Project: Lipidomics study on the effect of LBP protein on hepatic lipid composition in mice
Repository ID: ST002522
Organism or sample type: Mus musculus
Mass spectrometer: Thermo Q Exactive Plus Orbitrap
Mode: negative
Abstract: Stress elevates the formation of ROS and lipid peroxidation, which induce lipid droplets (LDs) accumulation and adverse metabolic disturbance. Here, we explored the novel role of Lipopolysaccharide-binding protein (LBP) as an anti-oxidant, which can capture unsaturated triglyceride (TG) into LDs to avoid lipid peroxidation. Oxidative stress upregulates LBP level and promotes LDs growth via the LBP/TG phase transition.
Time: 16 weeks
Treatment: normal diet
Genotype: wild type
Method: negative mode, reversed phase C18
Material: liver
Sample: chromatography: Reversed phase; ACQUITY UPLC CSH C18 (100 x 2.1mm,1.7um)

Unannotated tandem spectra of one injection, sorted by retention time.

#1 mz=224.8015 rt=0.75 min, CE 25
224.801 100
126.903 6

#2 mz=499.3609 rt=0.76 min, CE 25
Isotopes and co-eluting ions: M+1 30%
255.231 100
125.095 85
294.885 75
499.362 51
187.096 50
261.133 47
243.121 47
174.954 25
250.895 19
304.909 18
362.875 17
164.925 12
278.912 10
226.965 8
95.896 7
79.072 6

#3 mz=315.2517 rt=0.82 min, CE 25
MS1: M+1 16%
315.252 100
178.947 4
112.983 2
297.240 2
246.944 2
222.171 1

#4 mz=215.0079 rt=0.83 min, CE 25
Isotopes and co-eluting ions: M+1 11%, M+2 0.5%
215.008 100
214.959 1
215.126 1
215.056 1

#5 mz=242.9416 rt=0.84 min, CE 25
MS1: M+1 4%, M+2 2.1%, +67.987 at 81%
174.954 100
146.959 27

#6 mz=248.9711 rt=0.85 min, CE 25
248.971 100
180.910 55
112.984 53
136.908 6
198.921 3
220.904 1
152.916 1
126.905 1

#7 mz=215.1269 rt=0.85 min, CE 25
215.008 100
214.958 1
215.126 1
215.047 1
215.056 1

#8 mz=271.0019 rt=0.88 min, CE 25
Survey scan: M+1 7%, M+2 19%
124.006 100
271.002 7

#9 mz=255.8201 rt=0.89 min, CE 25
219.843 100
124.005 7
255.820 7
119.033 4
176.026 2
196.024 2
217.848 2
101.023 2

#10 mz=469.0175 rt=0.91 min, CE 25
126.903 100
126.001 34
124.006 22
127.005 5
125.009 4
126.985 4
124.990 3

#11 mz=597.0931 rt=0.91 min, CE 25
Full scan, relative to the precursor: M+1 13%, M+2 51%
92.926 100
124.005 13
227.172 5
271.003 4
515.279 2

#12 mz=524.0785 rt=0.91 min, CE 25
181.964 100
124.005 62
329.374 6
368.296 5

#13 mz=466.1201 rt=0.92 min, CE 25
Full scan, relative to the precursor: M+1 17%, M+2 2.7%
124.006 100
79.956 3

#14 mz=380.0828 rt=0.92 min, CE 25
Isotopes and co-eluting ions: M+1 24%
380.083 100
161.044 63
162.047 60
222.068 43
179.054 39
180.058 38
101.023 30
221.064 24
89.023 23
264.079 21
113.022 18
114.025 16
102.026 13
282.091 12
144.036 12
119.033 9
143.033 9
229.978 9
90.026 8
97.027 8
342.112 7
98.031 7
88.977 5

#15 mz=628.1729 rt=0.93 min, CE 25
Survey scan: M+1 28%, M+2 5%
124.006 100
79.956 4

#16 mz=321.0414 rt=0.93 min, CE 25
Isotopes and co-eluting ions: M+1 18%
321.041 100
241.085 20
121.028 3
79.956 2
80.963 1
119.048 1
200.984 1
135.043 1

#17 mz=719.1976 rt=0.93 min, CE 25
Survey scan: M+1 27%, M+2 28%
377.083 100
161.044 28
179.054 13
514.280 11
101.023 7
221.065 7
124.005 5
572.237 5
263.074 4
181.965 4
341.108 4
89.023 4
113.022 3
281.083 3
231.818 3
710.263 2
441.951 2
90.109 2
92.926 2
266.167 2
352.675 2
97.028 2
242.089 2
531.320 2
458.996 2

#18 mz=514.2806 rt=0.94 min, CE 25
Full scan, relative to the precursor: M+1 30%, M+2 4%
514.280 100
128.567 1

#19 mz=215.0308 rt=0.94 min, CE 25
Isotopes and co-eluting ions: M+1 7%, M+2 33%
215.031 100
89.022 12
179.054 8
203.174 7
101.023 6

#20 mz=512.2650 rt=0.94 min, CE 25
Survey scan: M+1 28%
512.265 100
128.062 1
128.074 1

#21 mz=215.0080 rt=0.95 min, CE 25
215.008 100
89.023 3
119.033 2
179.054 2
101.022 1
113.022 1
143.033 1
173.092 1

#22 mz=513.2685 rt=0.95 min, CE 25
513.268 100
128.313 1

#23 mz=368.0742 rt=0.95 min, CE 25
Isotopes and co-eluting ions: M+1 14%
124.006 100
79.956 3
255.898 3
197.892 3

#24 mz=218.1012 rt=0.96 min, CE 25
88.039 100
218.102 65
146.080 45
129.866 3

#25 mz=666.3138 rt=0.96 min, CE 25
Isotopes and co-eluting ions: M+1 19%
514.280 100

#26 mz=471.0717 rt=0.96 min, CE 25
128.958 100
161.044 38
221.064 28
305.026 26
179.055 19
101.023 14
128.034 11
181.964 11
113.022 8
143.033 8
89.023 7
341.106 7
97.027 6
92.926 5
119.033 5
124.005 5
263.074 4
119.936 4
286.885 4
97.064 4
156.802 4
83.920 4
99.962 3

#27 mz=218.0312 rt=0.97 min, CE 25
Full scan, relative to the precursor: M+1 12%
88.039 100
146.080 47
218.034 4

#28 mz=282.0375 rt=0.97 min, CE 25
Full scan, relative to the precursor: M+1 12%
244.063 100
150.040 32
111.018 14
282.038 14
201.058 13
112.022 11
222.068 8
246.067 5
124.006 4
101.023 3
110.023 3
111.027 2
153.038 2
89.023 2

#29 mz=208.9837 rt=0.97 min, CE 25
142.997 100
173.007 43
112.986 15
151.024 8
101.023 7
99.007 7
124.006 6
208.983 5
119.033 3
89.023 2
148.908 2

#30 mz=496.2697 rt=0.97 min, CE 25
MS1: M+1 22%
496.270 100
124.005 2
124.064 1
124.075 1

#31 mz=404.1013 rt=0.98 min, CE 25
367.924 100
124.006 48
255.897 42
224.127 34
160.060 32
92.926 32
197.892 24
226.850 19
226.876 18
268.075 15
183.961 15
181.963 12
236.891 10
191.991 10
344.426 9
110.937 8
207.173 8

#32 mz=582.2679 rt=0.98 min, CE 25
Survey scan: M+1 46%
514.280 100
498.286 6
582.270 5

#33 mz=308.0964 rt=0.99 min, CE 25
128.033 100
124.005 5
87.007 4

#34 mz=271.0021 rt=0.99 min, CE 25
124.005 100
89.023 13
271.003 7
173.007 4
91.027 3
112.986 2

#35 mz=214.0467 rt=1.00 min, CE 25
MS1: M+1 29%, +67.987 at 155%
214.047 100
140.010 43
152.994 17
78.957 10
88.039 3
146.063 2
197.116 2
130.060 1
146.044 1
171.004 1
130.086 1
153.127 1
146.026 1

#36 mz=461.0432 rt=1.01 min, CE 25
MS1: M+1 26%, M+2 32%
118.929 100
377.082 33
294.996 15
161.044 11
118.049 11
119.033 8
157.009 8
124.006 7
89.022 7
221.063 7
181.964 6
179.054 6
267.071 5
194.984 4
401.885 4
281.057 4
101.023 4
232.171 4
85.871 4

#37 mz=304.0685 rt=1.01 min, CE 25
124.005 100
192.065 8
268.073 8
267.943 7
226.800 6
189.068 5
226.773 5
183.877 5
236.018 5
110.034 5
114.018 3
110.920 3

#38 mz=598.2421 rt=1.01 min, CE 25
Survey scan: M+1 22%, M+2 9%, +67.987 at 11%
514.281 100

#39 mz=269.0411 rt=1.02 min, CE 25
89.023 100
119.033 2

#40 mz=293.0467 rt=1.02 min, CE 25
112.984 100
89.023 20
157.010 17
124.005 15
236.104 8
221.153 6
148.989 3
173.003 3
181.049 2
146.044 2
85.027 2
157.035 2
172.966 2
243.081 2
113.023 2
